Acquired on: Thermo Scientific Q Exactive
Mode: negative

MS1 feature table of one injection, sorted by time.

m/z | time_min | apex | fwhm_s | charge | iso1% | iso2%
696.664 | 7.53 | 2.7e5 | 30 | - | - | -
496.993 | 7.53 | 2.7e5 | 29 | - | - | -
500.987 | 7.53 | 2.5e5 | 29 | - | - | -
445.987 | 7.53 | 2.4e5 | 29 | - | - | -
840.002 | 7.53 | 2.3e5 | 32 | 1 | 38 | -
446.653 | 7.53 | 2.3e5 | 19 | - | - | -
552.659 | 7.53 | 2.3e5 | 27 | - | - | -
385.482 | 7.53 | 2.2e5 | 29 | - | - | -
428.985 | 7.53 | 2.1e5 | 29 | - | - | -
517.323 | 7.53 | 2.0e5 | 24 | - | - | -
551.993 | 7.53 | 1.9e5 | 23 | - | - | -
158.082 | 7.53 | 1.8e5 | 12 | - | - | -
623.996 | 7.53 | 1.8e5 | 42 | - | - | -
515.326 | 7.53 | 1.8e5 | 21 | - | - | -
836.674 | 7.53 | 1.8e5 | 32 | - | - | -
481.322 | 7.53 | 1.6e5 | 24 | - | - | -
443.990 | 7.53 | 1.5e5 | 27 | - | - | -
462.324 | 7.53 | 1.5e5 | 11 | - | - | -
543.492 | 7.53 | 1.5e5 | 30 | - | - | -
222.077 | 7.53 | 1.4e5 | 9 | - | - | -
481.988 | 7.53 | 1.4e5 | 24 | - | - | -
411.317 | 7.53 | 1.2e5 | 19 | - | - | -
482.654 | 7.53 | 1.2e5 | 21 | - | - | -
550.662 | 7.53 | 1.1e5 | 26 | - | - | -
837.506 | 7.53 | 1.1e5 | 26 | - | - | -
459.994 | 7.53 | 1.1e5 | 32 | - | - | -
676.334 | 7.53 | 1.1e5 | 19 | - | - | -
439.483 | 7.53 | 1.0e5 | 29 | 1 | 41 | -
834.011 | 7.53 | 1.0e5 | 14 | - | - | -
594.498 | 7.53 | 1.0e5 | 32 | - | - | -
541.495 | 7.53 | 9.6e4 | 26 | - | - | -
731.334 | 7.53 | 9.5e4 | 29 | - | - | -
571.991 | 7.53 | 8.8e4 | 14 | - | - | -
330.980 | 7.53 | 8.8e4 | 30 | - | - | -
872.675 | 7.53 | 8.5e4 | 36 | - | - | -
141.973 | 7.53 | 8.1e4 | 32 | - | - | -
764.671 | 7.53 | 7.5e4 | 24 | - | - | -
502.319 | 7.53 | 7.4e4 | 27 | - | - | -
729.336 | 7.53 | 7.3e4 | 34 | - | - | -
657.334 | 7.53 | 7.3e4 | 21 | - | - | -
698.661 | 7.53 | 7.1e4 | 24 | - | - | -
639.666 | 7.53 | 6.6e4 | 32 | - | - | -
875.338 | 7.53 | 6.3e4 | 23 | - | - | -
679.662 | 7.53 | 5.5e4 | 13 | - | - | -
661.994 | 7.53 | 5.2e4 | 24 | - | - | -
566.999 | 7.53 | 4.6e4 | 9 | - | - | -
233.950 | 7.53 | 4.5e4 | 33 | - | - | -
943.344 | 7.53 | 4.2e4 | 6 | - | - | -
249.977 | 7.53 | 4.1e4 | 27 | - | - | -
980.678 | 7.53 | 4.0e4 | 10 | - | - | -
142.918 | 7.55 | 1.2e5 | 32 | - | - | -
70.927 | 7.55 | 1.2e5 | 32 | - | - | -
195.888 | 7.55 | 8.7e4 | 32 | - | - | -
72.923 | 7.55 | 8.6e4 | 30 | - | - | -
946.008 | 7.55 | 7.8e4 | 36 | 1 | 56 | -
254.970 | 7.55 | 6.5e4 | 30 | - | - | -
229.956 | 7.55 | 5.4e4 | 47 | - | - | -
273.484 | 7.55 | 5.0e4 | 27 | - | - | -
112.999 | 7.55 | 4.5e4 | 57 | - | - | -
144.914 | 7.55 | 3.9e4 | 26 | - | - | -
329.092 | 7.57 | 1.6e5 | 14 | - | - | -
276.931 | 7.57 | 1.1e5 | 33 | - | - | -
139.007 | 7.57 | 4.7e4 | 6 | - | - | -
259.921 | 7.57 | 4.2e4 | 26 | - | - | -
183.999 | 7.60 | 7.7e4 | 56 | - | - | -
237.003 | 7.60 | 6.6e4 | 73 | - | - | -
79.939 | 7.60 | 5.2e4 | 6 | - | - | -
349.996 | 7.60 | 4.9e4 | 43 | - | - | -
133.052 | 7.60 | 3.9e4 | 33 | - | - | -
312.908 | 7.62 | 1.4e5 | 52 | 1 | 20 | 37
252.941 | 7.62 | 1.0e5 | 30 | - | - | -
148.863 | 7.62 | 5.8e4 | 29 | - | - | -
200.931 | 7.62 | 5.5e4 | 48 | - | - | -
144.869 | 7.65 | 1.9e5 | 38 | - | - | -
146.866 | 7.65 | 1.8e5 | 38 | - | - | -
128.892 | 7.65 | 1.7e5 | 13 | - | - | -
130.889 | 7.65 | 1.7e5 | 12 | - | - | -
88.004 | 7.65 | 8.8e4 | 41 | - | - | -
286.912 | 7.65 | 8.0e4 | 7 | - | - | -
132.886 | 7.65 | 6.2e4 | 9 | - | - | -
222.968 | 7.65 | 5.9e4 | 27 | - | - | -
174.964 | 7.65 | 5.4e4 | 7 | - | - | -
365.011 | 7.65 | 4.3e4 | 13 | - | - | -
254.938 | 7.65 | 3.7e4 | 19 | - | - | -
218.093 | 7.67 | 3.9e5 | 48 | 1 | 12 | -
243.062 | 7.67 | 2.6e5 | 9 | - | - | -
220.971 | 7.67 | 1.5e5 | 23 | - | - | -
158.871 | 7.67 | 1.2e5 | 12 | - | - | -
118.969 | 7.67 | 7.9e4 | 76 | - | - | -
160.867 | 7.67 | 6.5e4 | 10 | - | - | -
213.051 | 7.67 | 5.0e4 | 28 | - | - | -
162.842 | 7.67 | 4.5e4 | 17 | - | - | -
330.919 | 7.70 | 3.6e5 | 22 | 1 | 22 | 41
276.978 | 7.70 | 3.5e5 | 9 | 1 | 13 | 36
287.034 | 7.70 | 2.7e5 | 9 | - | - | -
96.922 | 7.70 | 1.7e5 | 62 | - | - | -
263.063 | 7.70 | 1.4e5 | 13 | - | - | -
323.011 | 7.70 | 1.3e5 | 13 | - | - | -
77.015 | 7.70 | 1.0e5 | 136 | - | - | -
329.922 | 7.70 | 9.7e4 | 29 | - | - | -
306.057 | 7.70 | 8.2e4 | 7 | - | - | -
132.954 | 7.70 | 8.1e4 | 55 | - | - | -
275.981 | 7.70 | 7.3e4 | 10 | - | - | -
117.038 | 7.70 | 7.3e4 | 25 | - | - | -
137.986 | 7.70 | 6.7e4 | 19 | - | - | -
122.025 | 7.70 | 6.5e4 | 103 | - | - | -
265.060 | 7.70 | 4.6e4 | 10 | - | - | -
263.114 | 7.70 | 4.4e4 | 6 | - | - | -
226.013 | 7.70 | 4.3e4 | 23 | - | - | -
110.024 | 7.70 | 4.2e4 | 45 | - | - | -
111.031 | 7.70 | 4.2e4 | 31 | - | - | -
113.035 | 7.70 | 4.1e4 | 90 | - | - | -
145.050 | 7.70 | 3.8e4 | 51 | - | - | -
168.044 | 7.70 | 3.6e4 | 6 | - | - | -
128.999 | 7.72 | 4.0e5 | 17 | - | - | -
187.039 | 7.72 | 3.7e5 | 15 | - | - | -
74.023 | 7.72 | 3.4e5 | 25 | - | - | -
204.043 | 7.72 | 3.3e5 | 13 | - | - | -
220.031 | 7.72 | 3.1e5 | 19 | - | - | -
96.970 | 7.72 | 3.1e5 | 83 | - | - | -
130.996 | 7.72 | 2.7e5 | 16 | - | - | -
135.894 | 7.72 | 2.7e5 | 67 | - | - | -
207.047 | 7.72 | 2.4e5 | 39 | - | - | -
146.024 | 7.72 | 2.4e5 | 103 | - | - | -
116.972 | 7.72 | 2.3e5 | 80 | - | - | -
302.066 | 7.72 | 2.1e5 | 7 | - | - | -
121.032 | 7.72 | 2.1e5 | 25 | - | - | -
130.957 | 7.72 | 2.0e5 | 53 | - | - | -
188.023 | 7.72 | 1.9e5 | 15 | - | - | -
175.001 | 7.72 | 1.8e5 | 31 | - | - | -
233.044 | 7.72 | 1.7e5 | 15 | - | - | -
329.081 | 7.72 | 1.6e5 | 10 | - | - | -
138.056 | 7.72 | 1.5e5 | 12 | - | - | -
98.967 | 7.72 | 1.3e5 | 79 | - | - | -
132.900 | 7.72 | 1.3e5 | 69 | - | - | -
206.040 | 7.72 | 1.2e5 | 10 | - | - | -
227.023 | 7.72 | 1.1e5 | 17 | - | - | -
159.905 | 7.72 | 9.6e4 | 10 | - | - | -
137.892 | 7.72 | 9.0e4 | 35 | - | - | -
209.057 | 7.72 | 7.8e4 | 9 | - | - | -
231.065 | 7.72 | 7.7e4 | 12 | - | - | -
89.035 | 7.72 | 7.4e4 | 20 | - | - | -
291.013 | 7.72 | 7.1e4 | 10 | - | - | -
286.038 | 7.72 | 6.7e4 | 9 | - | - | -
304.063 | 7.72 | 6.5e4 | 9 | - | - | -
265.037 | 7.72 | 6.2e4 | 7 | - | - | -
222.990 | 7.72 | 6.2e4 | 10 | - | - | -
375.114 | 7.72 | 5.9e4 | 9 | - | - | -
223.038 | 7.72 | 5.8e4 | 16 | - | - | -
235.042 | 7.72 | 5.5e4 | 15 | - | - | -
145.040 | 7.72 | 5.2e4 | 107 | - | - | -
273.047 | 7.72 | 5.2e4 | 9 | - | - | -
217.062 | 7.72 | 5.1e4 | 17 | - | - | -
132.993 | 7.72 | 5.1e4 | 13 | - | - | -
210.842 | 7.72 | 5.0e4 | 47 | - | - | -
371.104 | 7.72 | 4.7e4 | 25 | - | - | -
325.008 | 7.72 | 4.5e4 | 13 | - | - | -
131.035 | 7.72 | 4.3e4 | 66 | - | - | -
153.059 | 7.72 | 4.3e4 | 19 | - | - | -
328.085 | 7.72 | 4.3e4 | 6 | - | - | -
279.072 | 7.72 | 4.2e4 | 6 | - | - | -
153.078 | 7.72 | 3.9e4 | 6 | - | - | -
282.109 | 7.72 | 3.9e4 | 6 | - | - | -
318.086 | 7.72 | 3.9e4 | 7 | - | - | -
191.009 | 7.72 | 3.7e4 | 26 | - | - | -
255.036 | 7.72 | 3.7e4 | 6 | - | - | -
217.030 | 7.72 | 3.6e4 | 20 | - | - | -
223.028 | 7.74 | 3.6e5 | 17 | - | - | -
329.152 | 7.74 | 3.2e5 | 17 | 1 | 18 | 33
89.043 | 7.74 | 1.6e5 | 29 | - | - | -
134.036 | 7.74 | 1.4e5 | 48 | - | - | -
85.999 | 7.74 | 1.3e5 | 107 | - | - | -
150.886 | 7.74 | 1.2e5 | 48 | - | - | -
189.036 | 7.74 | 1.2e5 | 16 | - | - | -
152.883 | 7.74 | 1.1e5 | 41 | - | - | -
86.025 | 7.74 | 1.1e5 | 83 | - | - | -
151.062 | 7.74 | 7.7e4 | 23 | - | - | -
94.030 | 7.74 | 7.5e4 | 103 | - | - | -
186.924 | 7.74 | 6.0e4 | 12 | - | - | -
103.022 | 7.74 | 5.9e4 | 45 | - | - | -
162.019 | 7.74 | 5.7e4 | 47 | - | - | -
159.025 | 7.74 | 5.6e4 | 56 | - | - | -
188.954 | 7.74 | 5.2e4 | 26 | - | - | -
300.968 | 7.74 | 5.2e4 | 15 | - | - | -
204.046 | 7.74 | 4.6e4 | 42 | - | - | -
154.880 | 7.74 | 4.6e4 | 38 | - | - | -
244.916 | 7.74 | 4.6e4 | 19 | - | - | -
229.098 | 7.74 | 4.3e4 | 7 | - | - | -
186.040 | 7.74 | 3.8e4 | 10 | - | - | -
225.026 | 7.77 | 3.3e5 | 19 | - | - | -
123.048 | 7.77 | 1.4e5 | 38 | - | - | -
219.140 | 7.77 | 1.3e5 | 13 | - | - | -
136.040 | 7.77 | 7.4e4 | 136 | - | - | -
108.045 | 7.77 | 6.8e4 | 17 | - | - | -
192.030 | 7.77 | 6.1e4 | 26 | - | - | -
123.946 | 7.77 | 5.0e4 | 37 | - | - | -
231.062 | 7.77 | 4.7e4 | 12 | - | - | -
242.078 | 7.77 | 4.4e4 | 23 | - | - | -
120.045 | 7.77 | 4.2e4 | 35 | - | - | -
246.913 | 7.77 | 4.2e4 | 25 | - | - | -
